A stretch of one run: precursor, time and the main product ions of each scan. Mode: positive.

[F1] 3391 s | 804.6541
624.702 / 100
642.770 / 32
626.720 / 18
762.672 / 15
463.429 / 13
612.556 / 9
648.697 / 8
786.461 / 5
264.321 / 3
702.778 / 3
776.189 / 3

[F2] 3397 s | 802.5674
390.282 / 100
184.095 / 83
678.487 / 67
784.621 / 51
413.363 / 50
185.060 / 32
361.383 / 26
756.314 / 25
517.210 / 23
746.820 / 16
665.593 / 15
382.366 / 14
292.349 / 13
484.227 / 13
414.262 / 12
562.475 / 10
442.218 / 10
649.779 / 9
377.402 / 7
220.944 / 7
659.856 / 7
679.322 / 6
755.294 / 6
338.419 / 5
166.970 / 4
744.424 / 3
446.440 / 3
498.413 / 3

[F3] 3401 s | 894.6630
728.632 / 100
641.706 / 86
770.590 / 78
733.072 / 41
741.548 / 36
607.501 / 32
771.556 / 30
808.596 / 30
867.428 / 29
265.178 / 28
838.649 / 28
385.225 / 27
250.076 / 24
816.646 / 20
627.366 / 14
876.170 / 13
184.141 / 13

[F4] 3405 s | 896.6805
711.671 / 100
878.076 / 95
809.534 / 72
630.418 / 60
798.541 / 53
689.914 / 46
649.560 / 38
290.134 / 38
768.667 / 30
262.197 / 29
878.941 / 28
512.464 / 28
612.233 / 27
588.576 / 26
285.197 / 26
564.231 / 24
850.694 / 24
655.710 / 24
294.019 / 23
528.422 / 23
852.375 / 22
660.525 / 22
759.464 / 21
837.725 / 21
292.091 / 17
836.497 / 17
567.549 / 16
463.239 / 16

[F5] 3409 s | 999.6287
373.107 / 100
330.065 / 70
220.088 / 11
232.088 / 9
627.533 / 6
341.304 / 6
293.141 / 3
275.130 / 3

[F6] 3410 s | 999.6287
373.076 / 100
330.060 / 40
956.602 / 24
232.097 / 6
627.708 / 5
374.143 / 2

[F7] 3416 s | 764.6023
183.985 / 100
184.961 / 30
185.955 / 10

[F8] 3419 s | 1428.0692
752.697 / 100
364.257 / 32
752.057 / 24
676.652 / 22
389.272 / 20
974.827 / 16
898.845 / 10
611.582 / 8
734.698 / 8
535.554 / 3

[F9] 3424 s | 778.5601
393.280 / 100
392.401 / 73
394.299 / 67
760.750 / 55
390.386 / 33
385.198 / 24
198.088 / 19
386.394 / 19
389.437 / 16
387.276 / 13
719.663 / 10
391.373 / 8
761.665 / 7
184.151 / 6
718.739 / 5
497.452 / 4
598.795 / 4
340.423 / 3
735.734 / 3
759.657 / 3

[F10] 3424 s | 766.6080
184.073 / 100
186.077 / 46
185.077 / 43
187.081 / 11
124.999 / 3

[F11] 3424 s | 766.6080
184.052 / 100
186.026 / 46
185.130 / 33
187.204 / 13
604.771 / 7
625.710 / 7
510.450 / 4
611.820 / 4
707.500 / 3

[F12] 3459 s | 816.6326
184.000 / 100
773.648 / 40
675.569 / 18
185.034 / 16
186.105 / 10

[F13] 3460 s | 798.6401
755.641 / 100
675.548 / 35
798.636 / 19
657.538 / 16
414.312 / 10
604.392 / 8
618.541 / 7
616.743 / 6
617.703 / 6
636.880 / 5

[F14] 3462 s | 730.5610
391.292 / 100
390.293 / 59
392.272 / 58
712.542 / 29
589.586 / 26
340.310 / 19
341.274 / 13
339.385 / 13
633.599 / 4
365.294 / 3
463.297 / 2

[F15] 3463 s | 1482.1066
753.687 / 100
752.866 / 71
754.580 / 65
729.603 / 61
730.529 / 51
392.251 / 50
728.688 / 35
390.254 / 27
588.595 / 22
361.273 / 21
393.328 / 21
978.747 / 21
391.313 / 20
778.813 / 18
613.724 / 17
980.954 / 17
394.379 / 17
1002.963 / 17
780.835 / 16
780.102 / 16
589.620 / 15
340.354 / 7
979.826 / 7
339.300 / 6
1141.806 / 6
735.446 / 6
331.187 / 6
363.338 / 4

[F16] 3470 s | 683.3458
400.431 / 100
341.242 / 19
204.235 / 18
665.826 / 18
506.706 / 18
177.178 / 18
344.310 / 17
671.273 / 17
326.279 / 16
333.201 / 16
251.104 / 15
227.267 / 14
558.809 / 12
198.029 / 12
664.798 / 11
591.663 / 11
189.188 / 9
399.393 / 9
343.366 / 8
169.192 / 8
167.920 / 6
184.182 / 6
146.040 / 5

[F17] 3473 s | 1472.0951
579.589 / 100
753.603 / 86
752.646 / 85
580.545 / 70
720.488 / 48
392.281 / 43
721.658 / 37
971.972 / 31
393.299 / 14
970.891 / 13
361.312 / 10
612.701 / 10
611.548 / 9
735.718 / 4
751.669 / 4
734.859 / 4
581.222 / 3
484.408 / 2
362.382 / 2

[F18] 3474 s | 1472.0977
579.562 / 100
720.546 / 52
752.658 / 43
392.261 / 18
970.918 / 18
719.462 / 15
1443.149 / 10
611.684 / 8
361.293 / 5
734.598 / 5
1083.681 / 4
1453.075 / 3
307.294 / 3

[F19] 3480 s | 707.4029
609.654 / 100
351.402 / 99
690.336 / 53
307.347 / 37
587.393 / 32
467.324 / 30
184.057 / 27
427.473 / 23
535.585 / 22
551.579 / 20
200.927 / 16
635.594 / 15
699.315 / 15
441.371 / 14
536.469 / 13
688.479 / 13
294.271 / 11
670.551 / 9
165.188 / 9
159.138 / 5
439.229 / 5
397.400 / 4

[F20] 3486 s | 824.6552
184.073 / 100
264.268 / 45
185.076 / 15
252.268 / 8
124.999 / 7
186.077 / 5
282.278 / 3
655.533 / 2

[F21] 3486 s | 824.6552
644.681 / 100
662.724 / 37
646.755 / 8
632.602 / 7
264.260 / 3
398.357 / 3
186.144 / 2
184.090 / 2

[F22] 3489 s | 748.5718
183.997 / 100
607.645 / 66
730.527 / 30
651.623 / 28
491.424 / 16
441.346 / 15
643.949 / 13
185.035 / 13
703.573 / 12
605.587 / 10
624.686 / 9
198.032 / 9
579.680 / 8
569.609 / 8
625.524 / 8
478.696 / 6
435.024 / 6
185.952 / 3
606.610 / 3

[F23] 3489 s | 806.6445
264.268 / 100
262.253 / 61
184.073 / 41
252.268 / 17
626.586 / 13
250.252 / 12
282.279 / 11
628.602 / 7
280.263 / 6
95.085 / 4
266.284 / 3
109.101 / 3
121.101 / 3
614.586 / 3
644.596 / 2
135.117 / 2

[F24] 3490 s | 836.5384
777.643 / 100
653.577 / 14
184.041 / 13
380.243 / 11
818.878 / 10
772.787 / 9
803.118 / 8
611.764 / 7
510.944 / 7
738.456 / 6
793.559 / 6
552.262 / 5
526.929 / 5
276.211 / 5
262.322 / 5
396.379 / 4
524.567 / 4
625.699 / 4

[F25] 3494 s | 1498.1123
746.529 / 100
752.541 / 83
762.683 / 83
605.701 / 78
1480.319 / 76
735.784 / 67
734.629 / 63
770.815 / 53
750.648 / 33
1231.776 / 28
859.499 / 24
749.803 / 23
1383.009 / 22
923.937 / 21
392.454 / 21
1152.746 / 18
918.601 / 18
992.726 / 17
763.730 / 16
827.315 / 13
996.814 / 13
748.510 / 13
905.499 / 13
1214.169 / 12
796.737 / 11
1436.281 / 10
895.488 / 10
419.279 / 9

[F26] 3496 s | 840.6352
184.014 / 100
655.587 / 10
764.757 / 8
185.019 / 6
797.621 / 4
782.652 / 3
377.302 / 2
556.330 / 2
742.609 / 2

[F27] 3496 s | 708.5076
552.330 / 100
608.392 / 63
496.267 / 61
551.327 / 32
495.264 / 29
664.454 / 14
607.390 / 12
440.205 / 3
439.201 / 3

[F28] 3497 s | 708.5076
664.546 / 100
611.697 / 21
536.541 / 14
663.564 / 12
608.461 / 10
294.351 / 10
589.558 / 9
666.404 / 8
668.776 / 8
690.730 / 6
700.087 / 3

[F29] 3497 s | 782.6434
184.073 / 100
263.256 / 24
262.252 / 24
264.259 / 7
125.000 / 6
250.253 / 4
251.255 / 4
146.982 / 4

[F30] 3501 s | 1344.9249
1326.819 / 100
1327.886 / 63
694.451 / 45
710.534 / 33
1284.921 / 28
1213.552 / 26
746.740 / 26
626.758 / 21
717.454 / 20
1285.720 / 18
718.290 / 14
587.673 / 12
745.403 / 11
1293.474 / 11
665.442 / 11
1281.839 / 10
1049.910 / 10
615.651 / 9
609.253 / 9
1091.982 / 8
1014.524 / 7
1001.417 / 7
929.378 / 5
658.814 / 5

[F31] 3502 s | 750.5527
609.562 / 100
607.556 / 40
608.559 / 39
184.073 / 21
707.497 / 9
606.556 / 9
164.007 / 8
361.275 / 6
607.387 / 6
95.085 / 5
185.078 / 5
551.329 / 4
111.116 / 4
387.285 / 4
386.269 / 4
605.530 / 4
495.226 / 3
265.251 / 3
266.253 / 3
615.967 / 3
606.352 / 3
383.197 / 3
682.577 / 3
562.616 / 3
490.160 / 3
367.973 / 3
258.220 / 3
414.442 / 3

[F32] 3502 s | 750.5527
608.601 / 100
609.598 / 79
607.617 / 48
606.618 / 23
707.585 / 7
390.237 / 6
364.323 / 3
663.587 / 3
610.413 / 3
361.281 / 2

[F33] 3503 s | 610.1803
355.069 / 100
285.009 / 30
221.084 / 28
299.061 / 20
149.045 / 17
281.051 / 15
239.095 / 14
400.984 / 12
415.036 / 10
418.995 / 7
344.976 / 5
167.055 / 4
266.998 / 3
225.043 / 3
489.055 / 2

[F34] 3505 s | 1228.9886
1211.039 / 100
1196.983 / 93
875.831 / 90
886.735 / 74
641.433 / 66
622.368 / 49
409.414 / 42
577.317 / 29
546.523 / 27
561.518 / 18

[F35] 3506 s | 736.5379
184.067 / 100
663.445 / 55
185.078 / 19
639.421 / 12
557.572 / 9
692.879 / 7
186.098 / 7
538.493 / 6
577.864 / 6
268.336 / 6
477.432 / 6
407.320 / 5
594.865 / 5
701.779 / 5
678.860 / 4
694.681 / 4
425.349 / 4
556.573 / 3
312.341 / 3
719.902 / 3
718.632 / 3
618.588 / 3
311.338 / 3
387.003 / 3
471.531 / 3
376.394 / 3
266.313 / 3
295.148 / 3

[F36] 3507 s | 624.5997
523.232 / 100
220.179 / 94
535.095 / 73
451.298 / 66
225.026 / 50
253.119 / 35
514.528 / 26
142.167 / 25
258.180 / 23
368.304 / 20

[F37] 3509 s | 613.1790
358.067 / 100
357.066 / 91
356.069 / 82
287.006 / 47
149.044 / 46
286.009 / 43
221.084 / 42
355.069 / 40
285.009 / 38
222.084 / 30
288.006 / 24
223.080 / 24
300.062 / 22
301.058 / 22
403.981 / 20
239.094 / 19
282.050 / 19
299.061 / 17
283.048 / 16
302.059 / 15
402.981 / 14
150.043 / 13
151.041 / 13
421.992 / 13
281.051 / 13
240.095 / 13
418.034 / 13
241.091 / 12

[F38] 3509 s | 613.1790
595.620 / 100
594.717 / 50
284.208 / 6
312.333 / 4
264.248 / 4
577.703 / 4
568.690 / 4
596.340 / 4
211.187 / 3
359.006 / 3
282.997 / 2

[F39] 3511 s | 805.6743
805.672 / 100
184.005 / 49
392.353 / 6
746.457 / 3
787.766 / 3
636.627 / 1
393.302 / 1
734.413 / 1
663.501 / 1

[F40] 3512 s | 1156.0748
589.562 / 100
590.571 / 90
588.617 / 86
905.761 / 20
521.251 / 18
528.330 / 17
504.258 / 16
953.777 / 14
840.362 / 13
591.203 / 13
523.459 / 12
376.704 / 10
505.223 / 10
888.616 / 10
502.559 / 9
547.320 / 9
529.593 / 9
544.539 / 8
532.775 / 7
549.359 / 7
857.516 / 7
332.027 / 6
519.258 / 6
898.966 / 6
1111.902 / 5
471.386 / 4
771.668 / 4
970.890 / 4

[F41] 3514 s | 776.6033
184.030 / 100
733.674 / 64
758.770 / 46
392.279 / 28
635.438 / 25
372.315 / 16
393.004 / 13
482.301 / 11
164.010 / 10
385.228 / 7
538.477 / 6
465.341 / 4

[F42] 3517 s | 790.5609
610.619 / 100
628.719 / 41
184.060 / 30
264.332 / 27
406.288 / 15
262.263 / 11
649.577 / 11
605.458 / 9
612.638 / 8
185.012 / 6
747.376 / 6
772.617 / 5
385.318 / 5
598.844 / 3
629.552 / 3

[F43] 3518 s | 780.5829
600.591 / 100
618.607 / 79
390.355 / 16
639.666 / 11
602.776 / 9
393.319 / 7
392.315 / 7
588.679 / 6
391.298 / 5
262.289 / 5
387.277 / 4
394.266 / 4
356.421 / 4
762.701 / 3
245.309 / 3
721.411 / 2
388.420 / 2

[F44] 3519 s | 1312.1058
1295.905 / 100
1296.933 / 34
1253.972 / 34
731.462 / 32
1282.702 / 30
493.512 / 26
929.838 / 23
671.966 / 23
1146.561 / 20
679.529 / 20
1254.678 / 20
1034.592 / 16
1030.694 / 16
615.405 / 15
709.570 / 15
1101.993 / 13
1280.083 / 12
635.036 / 12
662.553 / 11
1172.907 / 11
690.394 / 11
1029.782 / 11
1271.677 / 10
659.328 / 10
699.505 / 10
874.673 / 9
1130.980 / 9
1278.007 / 9

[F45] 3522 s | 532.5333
265.271 / 100
264.268 / 53
266.274 / 47
532.534 / 29
309.297 / 6
308.294 / 3
310.300 / 2

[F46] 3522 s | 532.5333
532.533 / 100
265.220 / 56
264.233 / 29
266.250 / 27
285.347 / 4
286.330 / 3
284.263 / 2

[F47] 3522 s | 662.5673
645.690 / 100
607.605 / 70
617.518 / 49
599.615 / 30
602.593 / 21
340.262 / 18
608.361 / 15
280.250 / 14
646.713 / 13
551.196 / 10
335.295 / 10
521.102 / 9
205.150 / 7
449.238 / 6
321.035 / 5
603.381 / 5
626.200 / 5
257.309 / 4
508.337 / 3

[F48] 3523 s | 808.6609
184.073 / 100
185.077 / 13
264.268 / 9
186.077 / 8
125.000 / 2

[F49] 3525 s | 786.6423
294.270 / 100
184.106 / 5
688.771 / 5
727.674 / 5
743.759 / 4
632.627 / 4
491.356 / 4
769.203 / 4
430.529 / 3
295.181 / 3
346.344 / 3
448.375 / 2
627.029 / 2
617.534 / 2
357.268 / 2

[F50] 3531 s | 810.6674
751.555 / 100
184.007 / 22
627.567 / 14
669.669 / 8
792.779 / 5
630.554 / 4
648.615 / 3
752.289 / 2

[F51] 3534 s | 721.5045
580.539 / 100
183.995 / 15
579.550 / 11
703.601 / 6
623.655 / 5
606.579 / 4
185.067 / 3
704.622 / 3
578.638 / 2
658.619 / 2

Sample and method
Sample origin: Mus musculus
Instrument: LTQ Orbitrap Velos
Extract: MPLEx chloroform/methanol, lipid phase
Time: 2 days
Strain: C57BL/6J
Treatment: West Nile virus E218A mutant
Material: brain cortex
Method: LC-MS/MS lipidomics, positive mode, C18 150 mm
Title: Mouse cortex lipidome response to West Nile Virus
